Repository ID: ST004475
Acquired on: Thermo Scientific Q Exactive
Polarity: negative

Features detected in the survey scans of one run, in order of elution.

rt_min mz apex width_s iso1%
2.79 88.997 4.9e4 13 -
2.81 155.010 5.2e4 9 -
2.82 141.071 2.3e5 4 -
2.82 176.002 3.5e4 10 -
2.84 140.963 2.9e5 14 -
2.84 182.922 5.6e4 10 -
2.84 162.042 4.9e4 7 -
2.84 139.020 2.9e4 36 -
2.85 127.001 1.8e5 30 -
2.85 174.992 7.5e4 30 -
2.85 202.026 6.4e4 29 -
2.85 314.946 4.8e4 23 -
2.85 121.073 3.7e4 6 -
2.85 171.027 3.6e4 8 -
2.86 157.872 9.5e4 17 -
2.86 219.077 6.9e4 15 -
2.86 159.869 3.3e4 25 -
2.86 156.912 3.3e4 21 -
2.86 157.994 3.0e4 24 -
2.87 223.020 3.4e5 26 -
2.87 155.874 2.5e5 25 -
2.87 136.862 1.2e5 35 -
2.87 115.021 5.6e4 11 -
2.87 104.043 4.8e4 17 -
2.88 121.031 1.3e5 17 -
2.88 165.038 1.2e5 18 -
2.88 140.994 5.5e4 6 -
2.89 142.998 1.7e5 3 -
2.89 138.860 7.6e4 34 -
2.89 164.005 5.8e4 5 -
2.89 164.042 5.5e4 18 -
2.89 299.006 4.4e4 26 -
2.89 218.002 3.2e4 5 -
2.89 328.984 3.2e4 16 -
2.90 143.021 2.2e5 34 -
2.90 180.923 1.6e5 26 -
2.90 137.991 5.2e4 19 -
2.90 157.871 4.9e4 18 -
2.90 158.989 4.6e4 33 -
2.90 103.025 4.1e4 18 -
2.90 83.050 3.4e4 6 -
2.90 263.012 3.3e4 17 -
2.90 141.035 3.0e4 16 -
2.91 160.935 1.1e5 20 -
2.91 164.140 6.3e4 6 -
2.91 190.044 4.3e4 12 -
2.91 280.957 3.0e4 12 -
2.93 159.939 3.8e4 18 -
2.93 305.023 6.5e4 18 -
2.93 91.031 5.6e4 4 -
2.93 283.972 3.6e4 9 -
2.94 253.031 9.9e4 27 -
2.94 176.984 3.2e4 20 -
2.95 244.100 1.7e5 11 -
2.95 88.040 1.7e5 10 -
2.95 300.106 7.1e4 9 -
2.95 133.051 5.7e4 33 -
2.95 216.088 4.3e4 15 -
2.95 322.077 4.2e4 11 -
2.95 83.050 3.5e4 4 -
2.95 124.984 3.0e4 22 -
2.96 254.080 3.0e5 7 7
2.96 146.082 1.9e5 8 -
2.96 142.998 1.5e5 5 -
2.96 162.056 1.5e5 9 -
2.96 179.038 1.2e5 17 -
2.96 116.051 1.0e5 8 -
2.96 285.086 9.9e4 6 -
2.96 177.077 9.6e4 21 -
2.96 165.069 6.1e4 6 -
2.96 328.078 6.1e4 7 -
2.96 222.030 5.7e4 12 -
2.96 158.061 4.9e4 11 -
2.96 191.092 4.5e4 21 -
2.96 437.214 4.5e4 5 -
2.96 249.049 4.4e4 7 -
2.96 243.103 4.2e4 11 -
2.96 219.100 4.1e4 8 -
2.96 142.066 3.6e4 7 -
2.96 216.041 3.4e4 8 -
2.96 235.974 3.3e4 30 -
2.96 363.202 3.0e4 28 -
2.96 153.031 2.9e4 39 -
2.96 269.139 2.9e4 18 -
2.97 118.066 4.6e4 9 -
2.97 157.077 4.0e4 15 -
2.97 72.009 3.0e4 21 -
2.98 190.035 6.4e4 30 -
2.98 155.062 3.1e4 6 -
2.99 144.045 1.2e5 14 -
2.99 83.050 3.7e4 2 -
2.99 229.144 3.7e4 22 -
3.00 141.070 2.9e5 11 -
3.00 143.991 1.1e5 19 -
3.00 215.051 3.4e4 33 -
3.01 151.026 1.2e5 8 -
3.01 234.976 9.0e4 32 -
3.01 204.970 7.8e4 19 -
3.01 165.056 7.3e4 9 -
3.01 286.974 4.0e4 17 -
3.02 246.981 8.4e4 19 -
3.02 164.005 4.4e4 4 -
3.02 218.001 3.9e4 5 -
3.02 161.036 3.0e4 14 -
3.03 181.009 7.3e4 24 -
3.03 341.076 3.8e4 8 -
3.04 141.071 1.8e5 14 -
3.04 79.957 9.9e4 3 -
3.04 83.001 5.8e4 4 -
3.04 295.050 4.1e4 9 -
3.04 120.987 3.7e4 4 -
3.04 227.129 3.4e4 35 -
3.05 182.922 5.0e4 10 -
3.05 99.020 3.1e4 7 -
3.06 137.036 9.4e4 39 -
3.08 208.985 2.9e5 7 -
3.08 143.915 6.1e4 28 -
3.08 288.013 3.5e4 6 -
3.08 93.046 3.0e4 5 -
3.08 166.993 2.9e4 5 -
3.09 130.040 2.7e5 5 -
3.09 254.015 2.5e5 27 -
3.09 322.069 1.1e5 9 -
3.09 83.001 6.5e4 30 -
3.09 120.987 4.3e4 40 -
3.09 311.975 3.2e4 5 -
3.10 144.992 3.8e4 41 -
3.11 123.963 1.7e5 4 -
3.11 74.024 1.3e5 43 -
3.11 236.005 9.6e4 31 -
3.12 139.015 4.0e4 50 -
3.12 406.070 3.0e4 5 -
3.13 116.035 3.2e5 12 -
3.13 319.094 1.6e5 14 -
3.13 106.041 1.5e5 7 -
3.13 131.084 9.4e4 5 -
3.13 349.080 5.3e4 8 -
3.13 215.103 4.2e4 10 -
3.14 123.964 2.6e5 5 -
3.14 384.088 2.3e5 9 -
3.14 102.020 1.5e5 19 -
3.14 201.113 1.2e5 10 -
3.14 181.029 7.3e4 9 -
3.14 239.060 6.5e4 79 -
3.14 83.049 5.4e4 7 -
3.14 497.172 4.6e4 7 -
3.14 163.061 3.4e4 16 -
3.14 286.141 3.1e4 2 -
3.15 231.098 3.1e5 5 12
3.15 175.025 2.0e5 19 -
3.15 259.073 1.4e5 14 -
3.15 184.958 1.2e5 8 -
3.15 173.056 1.2e5 6 -
3.15 209.049 8.8e4 7 -
3.15 289.129 7.3e4 40 -
3.15 229.071 6.6e4 8 -
3.15 238.091 6.3e4 6 -
3.15 223.064 5.8e4 9 -
3.15 185.022 5.5e4 8 -
3.15 273.098 5.2e4 11 -
3.15 196.073 5.0e4 9 -
3.15 418.000 4.9e4 8 -
3.15 250.068 4.9e4 5 -
3.15 215.129 4.8e4 12 -
3.15 132.030 4.7e4 7 -
3.15 299.092 4.7e4 5 -
3.15 531.084 3.8e4 7 -
3.15 262.002 3.8e4 5 -
3.15 127.051 3.5e4 9 -
3.15 167.046 3.5e4 7 -
3.15 155.046 3.4e4 3 -
3.15 145.062 3.2e4 6 -
3.15 139.040 3.2e4 162 -
3.16 252.054 2.4e5 6 -
3.16 221.066 2.2e5 6 -
3.16 195.033 2.0e5 6 -
3.16 231.087 1.7e5 13 -
3.16 217.108 1.3e5 13 -
3.16 337.044 1.3e5 6 -
3.16 263.113 1.2e5 7 -
3.16 127.077 1.1e5 9 -
3.16 181.014 1.1e5 8 -
3.16 233.103 1.1e5 27 -
3.16 245.103 1.1e5 28 -
3.16 144.030 1.0e5 14 -
3.16 243.124 9.1e4 126 -
3.16 200.020 9.0e4 5 -
3.16 238.088 8.7e4 6 -
3.16 173.093 8.4e4 5 -
3.16 199.038 7.1e4 5 -
3.16 213.077 6.6e4 74 -
3.16 149.045 6.5e4 8 -
3.16 261.098 6.2e4 9 -
3.16 230.103 6.1e4 6 -
3.16 360.071 6.1e4 7 -
3.16 287.034 6.0e4 6 -
3.16 279.094 5.7e4 6 -
3.16 235.082 5.5e4 9 -
3.16 247.118 5.3e4 21 -
3.16 199.969 5.0e4 7 -
3.16 273.000 4.9e4 9 -
3.16 173.956 4.8e4 18 -
3.16 525.665 4.3e4 8 -
3.16 257.103 4.0e4 27 -
3.16 108.029 3.8e4 10 -
3.16 133.014 3.4e4 6 -
3.16 245.139 3.2e4 53 -
3.16 313.086 3.2e4 3 -
3.16 233.066 3.0e4 5 -
3.17 187.061 2.9e5 11 -
3.17 249.022 2.7e5 6 -
3.17 219.087 2.3e5 7 -
3.17 171.066 2.3e5 12 -
3.17 125.007 2.0e5 8 -
3.17 189.077 1.9e5 11 -
3.17 154.965 1.8e5 5 -
3.17 203.092 1.5e5 11 -
3.17 350.109 1.5e5 7 -
3.17 105.019 1.2e5 9 -
3.17 217.072 1.2e5 10 -
3.17 182.997 1.1e5 6 -
3.17 125.004 1.0e5 6 -
3.17 207.955 1.0e5 6 -
3.17 191.020 9.9e4 46 -
3.17 106.981 8.7e4 9 -
3.17 527.133 8.7e4 6 -
3.17 278.070 8.5e4 5 -
3.17 150.023 8.4e4 8 -
3.17 168.981 7.7e4 6 -
3.17 182.046 6.4e4 5 -
3.17 275.113 5.8e4 28 -
3.17 172.025 5.2e4 7 -
3.17 475.189 5.1e4 5 -
3.17 200.986 5.1e4 6 -
3.17 185.045 5.0e4 14 -
3.17 199.061 5.0e4 13 -
3.17 276.054 4.7e4 6 -
3.17 177.040 4.6e4 17 -
3.17 250.039 4.4e4 4 -
3.17 156.030 4.4e4 6 -
3.17 215.067 4.3e4 6 -
3.17 245.066 4.1e4 5 -
3.17 239.023 4.0e4 6 -
3.17 170.046 3.7e4 7 -
3.17 227.092 3.7e4 14 -
3.17 361.187 3.5e4 19 -
3.17 333.043 3.2e4 4 -
3.17 259.082 3.1e4 6 -
3.17 155.035 3.1e4 6 -
3.18 96.960 2.6e5 8 -
3.18 99.006 2.6e5 17 -
3.18 122.976 2.5e5 9 -
3.18 71.013 1.9e5 12 -
3.18 181.017 1.3e5 6 -
3.18 201.040 1.1e5 6 -
3.18 124.991 8.5e4 7 -
3.18 147.030 8.5e4 24 -
3.18 179.056 7.5e4 8 -
3.18 141.092 4.4e4 32 -
3.18 319.140 4.0e4 13 -
3.18 157.014 4.0e4 4 -
3.18 231.081 3.9e4 5 -
3.18 310.996 3.3e4 9 -
3.18 217.035 3.1e4 3 -
3.18 243.087 3.1e4 9 -
3.18 287.113 3.0e4 14 -
3.19 167.002 9.7e4 8 -
3.19 203.056 9.1e4 14 -
3.19 187.025 8.0e4 7 -
3.19 215.056 7.9e4 8 -
3.19 249.098 7.7e4 8 -
3.19 247.082 5.2e4 11 -
3.19 121.972 5.1e4 10 -
3.19 81.953 5.0e4 8 -
3.19 231.124 4.9e4 14 -
3.19 130.104 3.7e4 9 -
3.19 305.124 3.7e4 9 -
3.19 125.024 3.2e4 49 -
3.20 124.052 3.3e5 8 -
3.20 201.077 1.8e5 17 -
3.20 136.892 1.2e5 14 -
3.20 143.035 8.3e4 21 -
3.20 207.051 8.1e4 11 -
3.20 229.108 6.0e4 16 -
3.20 211.028 4.6e4 11 -
3.20 253.217 4.0e4 116 -
3.20 163.076 3.2e4 96 -
3.20 379.197 3.1e4 38 -
3.21 173.082 3.1e5 12 12
3.21 114.936 2.2e5 19 -
3.21 80.965 5.2e4 12 -
3.21 149.061 5.0e4 128 -
3.21 121.072 4.7e4 50 -
3.21 164.000 3.6e4 14 -
3.21 227.937 3.6e4 8 -
3.21 96.977 3.3e4 38 -
3.21 303.108 2.9e4 3 -
3.22 238.039 2.2e5 6 -
3.22 173.045 2.1e5 32 -
3.22 157.050 1.4e5 42 -
3.22 138.971 1.0e5 20 -
3.22 210.008 7.2e4 8 -
3.22 83.049 6.6e4 16 -
3.22 95.980 5.7e4 14 -
3.22 135.895 4.4e4 14 -
3.22 166.018 4.2e4 9 -
3.22 287.150 3.5e4 49 -
3.22 127.015 3.0e4 5 -
3.23 175.061 2.0e5 25 -
3.23 265.083 1.5e5 10 -
3.23 293.176 1.5e5 156 -
3.23 145.070 1.4e5 12 -
3.23 191.056 5.9e4 21 -
3.23 213.186 5.0e4 76 -
3.23 101.057 4.2e4 20 -
3.23 250.145 3.6e4 47 -
3.23 194.997 3.4e4 12 -
3.24 144.959 1.2e5 8 -
3.24 158.009 1.1e5 14 -
3.24 76.970 9.0e4 21 -
3.24 271.228 4.9e4 77 -
3.24 254.089 3.1e4 11 -
3.25 123.045 3.6e4 55 -
3.26 148.024 1.2e5 20 -
3.26 194.906 8.4e4 42 -
3.26 165.040 7.1e4 15 -
3.26 166.996 6.4e4 5 -
3.26 402.359 5.6e4 43 -
3.26 211.134 5.4e4 77 -
3.26 125.061 5.2e4 86 -
3.26 223.916 4.1e4 12 -
3.26 206.075 4.1e4 14 -
3.26 371.020 3.7e4 10 -
3.26 418.325 3.5e4 31 -
3.26 172.106 3.2e4 5 -
3.26 91.030 3.1e4 70 -
3.27 241.217 5.4e4 69 -
3.27 295.264 3.8e4 65 -
3.27 128.045 3.4e4 68 -
3.27 405.213 3.0e4 50 -
3.28 115.077 2.7e5 90 -
3.28 136.991 8.1e4 58 -
3.28 103.031 4.5e4 9 -
3.29 297.153 2.3e5 58 21
3.29 156.001 1.4e5 62 -
3.29 246.005 8.8e4 10 -
3.29 326.187 8.4e4 43 -
3.29 297.243 7.0e4 115 -
3.29 176.984 5.0e4 37 -
3.29 292.011 3.5e4 20 -
3.29 115.921 3.3e4 33 -
3.30 126.056 1.9e5 177 -
3.30 96.045 1.9e5 20 -
3.30 284.267 1.7e5 104 -
3.30 129.092 1.3e5 88 -
3.30 166.996 7.5e4 2 -
3.30 269.248 3.5e4 47 -
3.30 315.181 3.2e4 53 -
3.30 241.156 3.2e4 28 -
3.30 187.107 3.1e4 108 -
3.30 112.052 3.0e4 13 -
3.31 140.035 3.4e5 20 6
3.31 131.035 2.7e5 74 -
3.31 131.084 1.7e5 32 -
3.31 184.025 1.6e5 19 -
3.31 147.018 1.2e5 20 -
3.31 182.009 7.4e4 22 -
3.31 339.200 6.1e4 54 -
3.32 299.201 6.8e4 70 -
3.32 137.072 4.1e4 39 -
3.32 105.046 3.9e4 100 -
3.32 123.020 3.1e4 13 -
3.33 253.086 2.7e5 16 -
3.33 82.030 1.4e5 66 -
3.33 94.030 1.3e5 23 -
3.33 140.964 1.2e5 7 -
3.33 103.031 4.9e4 6 -
3.33 213.094 4.1e4 30 -
3.33 226.012 3.8e4 24 -
3.33 327.180 3.2e4 43 -
3.33 252.073 2.9e4 7 -
3.34 161.045 3.5e5 35 -
3.34 102.028 1.6e5 20 -
3.34 226.075 1.1e5 25 -
3.34 430.390 8.2e4 62 32
3.34 242.078 5.3e4 18 -
3.34 225.113 3.0e4 64 -
3.35 118.023 4.3e4 27 -
3.35 158.127 4.2e4 75 -
3.36 144.958 1.5e5 8 -
3.36 140.963 1.4e5 9 -
3.36 86.025 5.7e4 25 -
3.36 202.072 4.9e4 28 -
3.36 100.992 4.3e4 14 -
3.36 77.015 3.2e4 9 -
3.38 254.034 5.7e4 23 -
3.38 313.165 3.0e4 53 -
3.38 294.093 2.9e4 26 -
3.39 156.998 9.5e4 60 -
3.40 103.031 4.7e4 7 -
